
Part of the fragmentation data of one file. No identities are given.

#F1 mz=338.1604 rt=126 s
* 60.680 999
* 103.528 912

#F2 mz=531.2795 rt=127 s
* 59.013 685
* 71.012 387
* 73.028 329
* 85.028 108
* 89.023 487
* 101.023 739
* 113.023 135
* 119.034 527
* 161.044 368
* 215.092 91
* 215.118 59
* 273.186 66
* 307.227 62
* 351.217 884
* 369.228 926
* 531.280 999

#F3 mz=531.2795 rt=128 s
* 59.013 999
* 71.012 402
* 72.992 45
* 73.028 336
* 85.028 67
* 89.023 419
* 101.023 510
* 113.023 197
* 119.034 226
* 161.044 74
* 273.186 60
* 333.207 66
* 351.217 572
* 369.227 557

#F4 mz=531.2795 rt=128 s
* 59.012 621
* 71.012 290
* 73.028 308
* 73.927 50
* 89.023 375
* 101.023 693
* 113.023 121
* 119.034 451
* 158.813 67
* 161.044 290
* 349.420 62
* 351.216 812
* 369.228 741
* 531.280 999

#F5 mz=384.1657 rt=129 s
* 85.028 999
* 101.023 199
* 103.039 267
* 104.914 164
* 147.065 851
* 152.153 173

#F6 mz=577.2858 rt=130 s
* 59.013 178
* 71.012 63
* 89.023 86
* 101.023 97
* 119.034 71
* 161.044 52
* 180.111 42
* 204.081 42
* 214.875 41
* 309.121 56
* 351.217 256
* 369.229 213
* 382.975 41
* 531.194 72
* 531.280 999

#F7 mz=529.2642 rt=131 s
* 54.998 262
* 59.013 999
* 376.665 257
* 391.943 272
* 497.393 295

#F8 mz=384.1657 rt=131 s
* 74.963 56
* 147.065 999
* 154.969 71
* 341.165 62

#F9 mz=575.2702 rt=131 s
* 59.013 410
* 64.274 167
* 65.847 221
* 79.152 172
* 95.158 210
* 98.755 186
* 100.231 177
* 162.230 207
* 182.250 192
* 216.384 999
* 216.964 216
* 447.592 211

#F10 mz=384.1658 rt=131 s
* 85.028 999
* 214.916 573
* 267.705 559
* 299.374 572

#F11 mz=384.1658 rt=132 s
* 114.085 89
* 147.065 999
* 155.146 98
* 218.055 94

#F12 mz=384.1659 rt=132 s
* 98.052 91
* 147.065 999
* 151.946 91
* 161.990 100
* 251.745 115
* 306.940 107

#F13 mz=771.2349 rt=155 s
* 119.049 60
* 125.024 70
* 151.002 933
* 271.060 999
* 605.175 104

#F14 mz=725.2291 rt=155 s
* 65.002 72
* 93.033 45
* 107.012 124
* 119.049 231
* 125.023 68
* 151.002 999
* 165.018 45
* 177.018 54
* 271.061 279

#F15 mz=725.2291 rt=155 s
* 63.023 143
* 65.002 715
* 83.012 278
* 93.033 99
* 107.012 629
* 119.049 999
* 151.002 801
* 177.019 110
* 185.060 44
* 187.039 49
* 304.288 78

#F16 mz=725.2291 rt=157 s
* 115.009 64
* 118.870 61
* 125.022 89
* 151.002 999
* 153.188 66
* 158.815 59
* 172.084 63
* 239.195 74
* 271.061 818
* 304.291 121
* 508.225 73
* 548.963 67
* 551.124 63
* 648.299 67

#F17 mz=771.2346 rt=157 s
* 68.976 541
* 110.010 590
* 151.003 999
* 165.072 604
* 268.743 539
* 421.685 752

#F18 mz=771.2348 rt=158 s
* 57.348 424
* 65.533 393
* 93.038 426
* 151.003 999
* 154.264 443
* 169.337 457
* 221.324 594
* 294.392 547
* 748.354 547

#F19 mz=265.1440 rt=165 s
* 57.033 630
* 69.033 58
* 79.054 215
* 111.080 53
* 123.080 51
* 147.081 44
* 149.096 321
* 161.132 40
* 203.144 131
* 221.154 999
* 265.144 185

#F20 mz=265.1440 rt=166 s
* 203.144 20
* 221.154 327
* 265.144 999

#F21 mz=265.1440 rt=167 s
* 203.143 20
* 221.154 305
* 265.144 999

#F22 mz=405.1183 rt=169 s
* 93.033 289
* 137.023 999

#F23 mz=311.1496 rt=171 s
* 146.960 87
* 174.955 605
* 217.246 263
* 255.093 72
* 265.144 999

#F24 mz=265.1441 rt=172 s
* 52.132 26
* 56.179 27
* 74.348 31
* 206.485 30
* 221.154 335
* 258.908 30
* 265.144 999

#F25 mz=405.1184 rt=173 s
* 93.033 999
* 137.023 506

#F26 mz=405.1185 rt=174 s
* 93.033 82
* 137.023 999

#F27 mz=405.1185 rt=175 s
* 93.033 999
* 137.023 513

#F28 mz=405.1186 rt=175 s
* 93.033 84
* 137.023 999
* 216.148 51

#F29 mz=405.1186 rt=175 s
* 93.033 247
* 137.023 999

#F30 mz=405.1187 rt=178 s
* 93.033 42
* 137.023 999
* 216.143 121

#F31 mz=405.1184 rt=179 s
* 59.090 57
* 93.033 999
* 137.023 421
* 315.716 64

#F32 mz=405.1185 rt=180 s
* 65.966 66
* 76.017 77
* 93.033 999
* 127.859 71
* 137.023 264
* 168.959 67
* 185.012 71
* 188.804 77
* 322.141 77

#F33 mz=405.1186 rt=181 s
* 93.033 255
* 137.023 999
* 247.051 55

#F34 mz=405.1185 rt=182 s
* 77.951 116
* 93.033 999
* 137.023 540
* 220.927 105

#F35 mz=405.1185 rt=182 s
* 75.180 49
* 93.033 305
* 99.972 49
* 103.510 45
* 127.202 49
* 137.023 999
* 141.511 43
* 221.334 60

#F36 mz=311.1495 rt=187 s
* 59.013 623
* 71.049 222
* 136.908 45
* 146.959 177
* 155.106 212
* 163.111 70
* 174.954 178
* 181.122 162
* 207.138 152
* 225.149 999
* 251.128 171
* 267.158 42
* 311.149 142

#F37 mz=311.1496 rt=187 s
* 59.013 247
* 155.107 66
* 174.955 178
* 181.123 41
* 217.240 74
* 225.149 999
* 251.128 194
* 267.160 168
* 311.150 869

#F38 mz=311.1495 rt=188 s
* 59.012 999
* 69.033 43
* 71.049 384
* 137.096 116
* 146.960 64
* 155.106 396
* 163.111 182
* 181.122 275
* 189.127 64
* 207.138 252
* 225.149 978
* 251.128 177
* 267.160 53
* 311.150 97

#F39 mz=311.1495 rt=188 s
* 59.013 999
* 71.049 332
* 137.096 150
* 146.960 40
* 155.107 103
* 163.112 148
* 207.138 48

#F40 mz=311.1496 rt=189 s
* 59.013 260
* 71.049 108
* 155.106 71
* 181.122 83
* 207.138 77
* 225.149 999
* 251.128 179
* 267.160 148
* 311.150 463

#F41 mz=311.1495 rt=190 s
* 59.012 999
* 71.049 313
* 137.096 114
* 155.107 134
* 163.112 114
* 207.138 46

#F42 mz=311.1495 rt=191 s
* 59.012 908
* 71.049 376
* 137.096 103
* 146.959 43
* 155.106 360
* 161.133 44
* 163.112 230
* 181.122 256
* 189.127 80
* 207.138 218
* 225.149 999
* 251.128 190
* 267.160 52
* 311.150 80

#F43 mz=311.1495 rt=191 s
* 59.012 282
* 71.049 100
* 155.106 62
* 181.123 83
* 207.138 83
* 225.149 999
* 251.128 176
* 267.160 133
* 311.150 411

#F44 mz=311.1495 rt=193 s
* 59.013 999
* 71.049 310
* 137.096 93
* 146.960 42
* 155.107 105
* 163.112 139
* 207.138 52

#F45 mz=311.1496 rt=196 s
* 59.013 109
* 71.049 58
* 136.909 75
* 146.960 92
* 174.955 489
* 207.139 53
* 217.230 61
* 217.254 190
* 225.149 999
* 251.129 115
* 267.159 116
* 304.290 46
* 311.150 839

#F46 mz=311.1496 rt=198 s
* 59.013 999
* 63.041 132
* 71.049 225
* 75.889 122
* 92.918 189
* 118.965 210
* 146.960 811
* 190.160 145
* 281.117 136

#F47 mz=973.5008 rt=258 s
* 71.013 138
* 73.028 41
* 85.028 53
* 89.023 53
* 101.023 159
* 113.023 100
* 131.033 46
* 161.045 42
* 585.377 95
* 603.392 125
* 747.434 65
* 765.443 999

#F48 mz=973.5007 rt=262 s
* 71.012 120
* 73.028 53
* 85.028 60
* 85.048 44
* 89.023 57
* 101.023 159
* 113.023 117
* 131.034 45
* 161.045 58
* 585.379 85
* 603.391 153
* 747.431 94
* 765.443 999

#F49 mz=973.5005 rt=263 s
* 71.012 999
* 85.028 300
* 105.102 169
* 117.130 152
* 589.804 169

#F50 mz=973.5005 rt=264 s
* 80.973 77
* 101.023 103
* 156.875 74
* 304.269 126
* 304.304 132
* 757.898 83
* 765.444 999

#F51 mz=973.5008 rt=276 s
* 71.012 58
* 603.391 999

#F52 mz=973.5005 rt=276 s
* 71.012 999
* 131.012 282
* 415.434 358
* 598.743 298
* 682.007 353

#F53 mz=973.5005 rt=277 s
* 71.012 90
* 603.389 999

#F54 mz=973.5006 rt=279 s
* 192.087 999
* 238.125 963
* 255.845 898
* 499.389 927
* 547.916 883
* 593.593 844
* 786.055 963
* 869.935 972

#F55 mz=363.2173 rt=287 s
* 103.276 250
* 158.977 999
* 216.641 266

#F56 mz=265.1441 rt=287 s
* 57.033 54
* 72.070 50
* 85.028 634
* 133.064 62
* 135.080 999

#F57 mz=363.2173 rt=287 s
* 72.888 653
* 77.094 817
* 95.047 653
* 158.978 999
* 172.039 851
* 172.902 859

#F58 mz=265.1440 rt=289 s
* 59.959 64
* 85.028 642
* 135.080 999
* 250.075 75

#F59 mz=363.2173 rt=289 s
* 99.924 684
* 124.063 480
* 158.977 999
* 221.766 466
* 260.121 507

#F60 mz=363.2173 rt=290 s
* 55.085 231
* 65.092 203
* 66.076 271
* 158.977 434
* 218.052 999

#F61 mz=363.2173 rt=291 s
* 52.720 251
* 55.839 249
* 63.107 237
* 112.702 229
* 158.936 325
* 158.977 999
* 171.757 269
* 218.345 262
* 221.312 287
* 291.181 267

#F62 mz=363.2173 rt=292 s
* 112.959 519
* 130.982 812
* 158.978 999
* 172.879 612
* 248.257 615

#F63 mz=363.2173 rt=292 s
* 60.623 187
* 63.413 224
* 71.711 209
* 79.393 221
* 95.988 245
* 158.978 983
* 216.572 999
* 236.908 241

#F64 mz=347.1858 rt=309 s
* 107.049 182
* 125.059 137
* 135.049 146
* 135.884 130
* 149.059 999
* 167.070 539
* 216.272 722

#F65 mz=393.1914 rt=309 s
* 57.694 582
* 59.636 583
* 65.531 578
* 76.417 570
* 94.477 609
* 94.745 675
* 149.059 999
* 209.653 587

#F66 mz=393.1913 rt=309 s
* 52.147 368
* 70.314 399
* 81.717 386
* 114.304 434
* 142.747 427
* 210.604 393
* 216.757 999
* 216.779 897
* 220.675 417
* 262.336 390
* 305.233 413
* 319.576 483

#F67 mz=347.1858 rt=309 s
* 60.141 679
* 80.222 631
* 85.611 702
* 95.565 688
* 107.048 936
* 149.061 999
* 284.616 739
* 316.372 728

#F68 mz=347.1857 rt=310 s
* 73.093 93
* 91.067 95
* 149.059 999
* 167.070 428
* 172.964 101
* 216.750 564
* 285.186 124
* 303.196 654
* 311.948 100
* 326.890 124

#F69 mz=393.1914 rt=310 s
* 51.915 896
* 56.448 903
* 221.328 999

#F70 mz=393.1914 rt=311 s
* 61.011 357
* 75.003 358
* 172.830 366
* 216.779 999
* 248.030 342
* 304.291 479
* 329.241 415

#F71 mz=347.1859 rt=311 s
* 51.321 471
* 107.049 827
* 109.572 504
* 110.482 512
* 120.695 538
* 121.065 628
* 149.059 999
* 185.655 550
* 221.320 665
* 341.641 550

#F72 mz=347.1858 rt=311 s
* 79.992 183
* 135.896 189
* 149.060 839
* 167.070 317
* 216.752 999
* 303.197 359
* 313.987 200

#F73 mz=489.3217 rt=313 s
* 86.114 904
* 87.885 922
* 151.098 905
* 197.159 959
* 212.936 999
* 425.714 968

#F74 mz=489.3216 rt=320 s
* 57.033 477
* 59.012 130
* 60.992 136
* 71.049 999
* 83.049 98
* 177.128 52
* 215.268 79
* 219.138 109
* 237.149 45
* 249.150 125
* 263.165 52
* 273.150 70
* 275.165 184
* 305.176 187
* 319.191 275
* 321.206 437
* 359.223 137
* 377.233 801
